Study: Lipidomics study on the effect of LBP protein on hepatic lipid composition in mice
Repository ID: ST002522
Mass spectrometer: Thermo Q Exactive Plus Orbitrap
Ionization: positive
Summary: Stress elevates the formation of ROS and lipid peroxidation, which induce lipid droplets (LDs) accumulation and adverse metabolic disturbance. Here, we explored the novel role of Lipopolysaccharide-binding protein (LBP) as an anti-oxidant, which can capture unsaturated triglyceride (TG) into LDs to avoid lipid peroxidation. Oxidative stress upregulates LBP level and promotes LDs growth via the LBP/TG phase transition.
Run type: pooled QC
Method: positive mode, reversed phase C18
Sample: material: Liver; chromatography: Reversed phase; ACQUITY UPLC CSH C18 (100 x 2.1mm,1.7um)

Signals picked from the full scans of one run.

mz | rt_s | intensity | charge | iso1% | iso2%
318.2416 | 92 | 1.8e6 | 1 | 20 | -
576.4128 | 92 | 1.2e6 | 1 | 34 | -
317.1162 | 92 | 1.0e6 | - | - | -
540.3085 | 92 | 4.2e5 | - | - | -
488.3604 | 94 | 4.3e6 | 1 | 30 | -
532.3868 | 94 | 2.6e6 | 1 | 32 | -
301.1422 | 94 | 1.1e6 | 1 | 21 | -
341.3176 | 94 | 1.0e6 | 1 | 18 | -
509.2896 | 94 | 9.9e5 | 1 | 28 | -
472.3650 | 94 | 8.1e5 | - | - | -
465.2632 | 94 | 7.1e5 | - | - | -
449.2890 | 94 | 6.9e5 | - | - | -
493.3153 | 94 | 6.7e5 | - | - | -
516.3920 | 94 | 5.0e5 | 1 | 28 | -
606.2985 | 95 | 1.3e7 | 1 | 33 | 11
590.3243 | 95 | 1.2e7 | 1 | 33 | 7
279.1602 | 95 | 4.8e6 | 1 | 17 | -
296.2595 | 95 | 4.8e6 | 1 | 22 | -
468.3107 | 95 | 2.9e6 | 1 | 24 | -
278.2489 | 95 | 2.4e6 | 1 | 20 | -
277.2175 | 95 | 1.0e6 | 1 | 22 | -
261.2224 | 95 | 7.5e5 | - | - | -
652.2960 | 95 | 5.6e5 | - | - | -
324.2181 | 95 | 4.7e5 | - | - | -
405.2628 | 95 | 4.4e5 | - | - | -
658.3131 | 95 | 4.2e5 | 1 | 34 | -
444.3338 | 96 | 4.9e6 | 1 | 22 | -
548.2770 | 96 | 2.2e6 | 1 | 37 | 10
279.2331 | 96 | 1.8e6 | - | - | -
1133.6593 | 96 | 9.6e5 | 1 | 54 | -
564.2499 | 96 | 7.1e5 | 1 | 31 | -
205.0869 | 96 | 6.9e5 | - | - | -
634.3127 | 96 | 4.6e5 | - | - | -
400.3073 | 97 | 3.5e6 | 1 | 27 | -
532.2823 | 97 | 2.1e6 | 1 | 28 | 13
383.2807 | 97 | 8.8e5 | 1 | 23 | 95
628.2950 | 97 | 6.0e5 | 1 | 37 | -
1069.6291 | 97 | 5.3e5 | 1 | 63 | -
554.2911 | 97 | 4.9e5 | - | - | -
516.3088 | 98 | 3.0e6 | 1 | 28 | -
1109.6598 | 98 | 1.5e6 | 1 | 60 | -
301.5442 | 98 | 4.2e5 | - | - | -
428.3387 | 98 | 4.2e5 | - | - | -
356.2807 | 100 | 2.1e6 | 1 | 24 | -
1085.6601 | 100 | 1.4e6 | 1 | 83 | -
448.3440 | 100 | 1.4e6 | 1 | 36 | -
544.3813 | 100 | 6.9e5 | - | - | -
1067.6103 | 100 | 5.4e5 | - | - | -
610.3121 | 100 | 5.3e5 | - | - | -
1027.5842 | 100 | 5.1e5 | 1 | 43 | -
1101.6324 | 100 | 4.3e5 | - | - | -
558.2980 | 101 | 1.1e7 | 1 | 31 | 11
316.3222 | 101 | 4.9e6 | 1 | 21 | -
361.2751 | 101 | 1.6e6 | 1 | 30 | -
1061.6597 | 101 | 1.2e6 | 1 | 53 | -
1063.6765 | 101 | 1.0e6 | 1 | 53 | 24
1045.6295 | 101 | 8.4e5 | 1 | 48 | -
1039.6782 | 101 | 8.3e5 | 1 | 56 | -
555.2946 | 101 | 6.3e5 | - | - | -
546.2598 | 101 | 5.0e5 | 1 | 39 | -
524.2770 | 102 | 2.7e6 | 1 | 28 | -
452.2790 | 102 | 2.5e6 | 1 | 24 | -
276.2333 | 102 | 7.8e5 | - | - | -
1003.5835 | 102 | 6.9e5 | 1 | 53 | -
1021.6303 | 102 | 6.8e5 | 1 | 65 | -
604.2957 | 102 | 6.4e5 | 1 | 32 | -
540.2469 | 102 | 6.4e5 | 1 | 34 | -
424.3438 | 104 | 1.2e6 | 1 | 26 | -
573.3058 | 104 | 5.2e5 | 1 | 26 | -
530.2906 | 105 | 8.3e5 | 1 | 24 | -
482.3264 | 106 | 2.5e6 | 1 | 28 | -
337.2749 | 106 | 5.4e5 | - | - | -
272.2958 | 106 | 4.4e5 | - | - | -
478.2950 | 108 | 8.7e6 | 1 | 26 | 4
298.2752 | 108 | 1.9e6 | 1 | 23 | -
584.3151 | 108 | 1.4e6 | 1 | 32 | -
571.3617 | 108 | 1.3e6 | 1 | 19 | -
500.2772 | 108 | 7.7e5 | - | - | -
339.2908 | 108 | 7.2e5 | - | - | -
308.2960 | 108 | 5.5e5 | 1 | 23 | -
508.3424 | 113 | 1.4e6 | 1 | 35 | 7
881.7605 | 113 | 4.5e5 | 1 | 63 | 20
282.2804 | 114 | 4.0e6 | 1 | 20 | -
322.2731 | 114 | 5.7e5 | 1 | 19 | -
300.2910 | 115 | 3.6e6 | 1 | 20 | 3
504.3108 | 115 | 1.3e6 | 1 | 31 | -
252.2334 | 115 | 5.9e5 | 1 | 16 | -
418.3912 | 115 | 4.3e5 | 1 | 28 | -
374.3645 | 117 | 2.2e6 | 1 | 24 | -
330.3380 | 118 | 6.0e6 | 1 | 23 | 3
600.4708 | 121 | 4.2e5 | - | - | -
400.3437 | 122 | 1.3e6 | 1 | 24 | -
572.3735 | 122 | 1.1e6 | 1 | 32 | -
400.3800 | 122 | 8.5e5 | - | - | -
317.2487 | 122 | 8.3e5 | - | - | -
580.2954 | 124 | 2.9e6 | 1 | 23 | -
1029.6325 | 124 | 1.1e6 | 1 | 61 | -
580.3630 | 124 | 9.8e5 | 1 | 41 | -
610.3755 | 124 | 9.7e5 | 1 | 32 | -
762.9829 | 124 | 8.7e5 | 2 | 90 | -
1081.6484 | 124 | 6.5e5 | - | - | -
648.2839 | 124 | 6.2e5 | - | - | -
781.9599 | 124 | 5.9e5 | - | - | -
301.5463 | 124 | 5.2e5 | - | - | -
309.2073 | 124 | 5.1e5 | - | - | -
556.4447 | 124 | 5.0e5 | - | - | -
523.3021 | 124 | 4.6e5 | 2 | 66 | -
515.3157 | 125 | 2.2e6 | 2 | 47 | -
586.3128 | 125 | 2.2e6 | 1 | 25 | -
765.9918 | 125 | 1.2e6 | 2 | 79 | -
496.5449 | 125 | 1.1e6 | - | - | -
496.1318 | 125 | 6.2e5 | 3 | 49 | -
596.2686 | 125 | 5.9e5 | - | - | -
540.3078 | 125 | 5.6e5 | - | - | -
1508.9913 | 125 | 5.4e5 | 1 | 93 | -
1010.6501 | 125 | 4.8e5 | 2 | 87 | -
530.3262 | 125 | 4.4e5 | - | - | -
796.9775 | 125 | 4.4e5 | 2 | 112 | -
638.2747 | 125 | 4.4e5 | - | - | -
650.4423 | 126 | 1.7e6 | 1 | 46 | -
478.3306 | 126 | 1.3e6 | 1 | 34 | -
302.3065 | 126 | 1.1e6 | - | - | -
599.4420 | 126 | 9.8e5 | 1 | 33 | -
1002.6629 | 126 | 7.7e5 | 2 | 109 | -
616.2929 | 126 | 7.3e5 | - | - | -
548.3026 | 126 | 6.8e5 | 1 | 44 | -
526.3076 | 126 | 5.7e5 | 2 | 70 | -
1111.6250 | 126 | 5.3e5 | - | - | -
296.2315 | 126 | 5.2e5 | - | - | -
778.9982 | 126 | 5.0e5 | 2 | 98 | -
538.3104 | 126 | 4.8e5 | 1 | 55 | -
1035.6432 | 126 | 4.2e5 | - | - | -
1039.6756 | 127 | 4.1e6 | 1 | 56 | 19
278.2490 | 127 | 3.8e6 | 1 | 20 | -
1017.6930 | 127 | 3.7e6 | 1 | 59 | 18
356.3537 | 127 | 2.6e6 | 1 | 23 | -
426.3595 | 127 | 2.2e6 | 1 | 23 | -
261.2224 | 127 | 8.8e5 | 1 | 22 | -
228.2332 | 127 | 8.6e5 | - | - | -
531.2759 | 127 | 8.2e5 | - | - | -
528.3246 | 127 | 5.3e5 | 2 | 67 | -
602.2791 | 127 | 4.7e5 | - | - | -
555.3912 | 127 | 4.4e5 | - | - | -
949.6294 | 129 | 2.1e6 | 1 | 54 | -
594.3797 | 129 | 1.8e6 | 1 | 41 | -
620.3950 | 129 | 4.9e5 | - | - | -
1043.7071 | 129 | 4.5e5 | - | - | -
550.4491 | 130 | 1.2e6 | 1 | 47 | -
971.6122 | 130 | 8.9e5 | 1 | 55 | -
1065.6923 | 130 | 6.5e5 | - | - | -
301.5406 | 130 | 5.4e5 | - | - | -
993.5937 | 130 | 4.5e5 | 1 | 67 | -
550.3538 | 130 | 4.2e5 | - | - | -
476.2769 | 131 | 3.4e6 | 1 | 29 | -
436.2842 | 131 | 8.6e5 | - | - | -
907.5828 | 131 | 8.3e5 | 1 | 39 | -
606.3097 | 131 | 6.4e5 | - | - | -
560.3141 | 133 | 2.7e6 | 1 | 32 | -
242.2852 | 133 | 7.6e5 | 1 | 22 | -
498.2590 | 133 | 7.5e5 | - | - | -
975.6454 | 133 | 7.1e5 | 1 | 55 | -
997.6273 | 133 | 5.2e5 | - | - | -
538.2474 | 134 | 4.3e5 | - | - | -
336.3272 | 135 | 7.1e5 | 1 | 30 | -
933.5981 | 135 | 6.4e5 | 1 | 47 | -
254.2490 | 136 | 5.0e6 | 1 | 15 | -
583.3269 | 136 | 4.4e6 | 1 | 29 | 8
368.3538 | 136 | 1.2e6 | 1 | 19 | -
352.3224 | 136 | 1.1e6 | 1 | 31 | -
654.3355 | 136 | 8.9e5 | 1 | 41 | -
682.3677 | 136 | 5.2e5 | 1 | 39 | -
570.4603 | 136 | 4.4e5 | - | - | -
376.3204 | 136 | 4.2e5 | - | - | -
601.3378 | 138 | 4.2e6 | 1 | 32 | 8
502.2930 | 138 | 2.9e6 | 1 | 24 | 4
548.3735 | 138 | 2.3e6 | 1 | 31 | -
374.3045 | 138 | 5.9e5 | 1 | 22 | -
959.6140 | 138 | 4.4e5 | 1 | 38 | -
286.3116 | 138 | 4.3e5 | - | - | -
881.7602 | 139 | 4.4e5 | 1 | 60 | 28
339.2908 | 139 | 4.3e5 | - | - | -
879.7452 | 139 | 4.2e5 | 1 | 58 | -
623.3204 | 141 | 1.1e6 | 1 | 28 | -
524.2751 | 141 | 7.0e5 | 1 | 29 | -
654.4379 | 141 | 4.8e5 | - | - | -
666.4377 | 142 | 1.5e6 | 1 | 36 | 12
533.5066 | 143 | 5.6e5 | 1 | 39 | -
482.3628 | 145 | 1.5e6 | 1 | 30 | -
526.3164 | 145 | 6.7e5 | 1 | 30 | -
482.4070 | 145 | 5.6e5 | 1 | 30 | -
526.4339 | 145 | 4.4e5 | - | - | -
510.3579 | 146 | 6.6e6 | 1 | 26 | 4
674.4671 | 146 | 9.0e5 | 1 | 45 | 9
679.4217 | 149 | 5.5e5 | - | - | -
438.3000 | 150 | 9.5e5 | 1 | 22 | -
508.3787 | 151 | 1.2e6 | 1 | 29 | -
302.2466 | 154 | 4.8e6 | 1 | 19 | 1
245.2275 | 154 | 3.5e6 | 1 | 20 | -
534.4541 | 155 | 1.7e6 | 1 | 37 | 9
468.3106 | 155 | 1.7e6 | 1 | 24 | 5
